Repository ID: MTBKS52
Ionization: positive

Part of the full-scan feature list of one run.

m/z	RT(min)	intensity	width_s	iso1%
603.559	16.49	2.1e1	6	-
508.477	16.49	2.0e1	4	-
217.107	16.49	2.0e1	14	-
513.513	16.49	1.0e1	4	-
604.587	16.50	4.9e1	7	-
656.610	16.50	2.9e1	6	-
659.626	16.50	1.7e1	4	-
712.683	16.50	1.4e1	5	-
186.977	16.50	1.3e1	7	-
170.099	16.50	1.2e1	3	-
562.534	16.51	4.4e1	2	-
624.631	16.51	3.8e1	4	-
621.616	16.51	3.4e1	16	-
1199.801	16.51	1.1e1	3	-
530.468	16.51	1.0e1	7	-
648.648	16.52	5.2e1	22	-
576.544	16.52	4.4e1	6	-
662.652	16.52	3.7e1	5	-
443.338	16.52	2.5e1	5	-
675.665	16.52	2.4e1	10	-
690.670	16.52	2.2e1	5	-
584.620	16.52	1.7e1	6	-
636.638	16.52	4.3e1	4	-
658.630	16.52	3.5e1	18	-
574.533	16.52	3.3e1	9	-
588.544	16.52	3.1e1	4	-
540.545	16.52	3.0e1	4	-
694.713	16.52	1.5e1	5	-
703.689	16.52	1.2e1	3	-
705.697	16.52	1.1e1	5	-
105.957	16.52	1.1e1	7	-
616.572	16.53	3.6e1	10	-
184.988	16.53	2.3e1	8	-
617.586	16.53	2.0e1	5	-
586.532	16.53	2.0e1	7	-
419.308	16.53	1.9e1	8	-
498.500	16.53	1.7e1	5	-
585.499	16.53	1.3e1	3	-
554.437	16.53	1.0e1	5	-
620.608	16.54	4.8e1	3	-
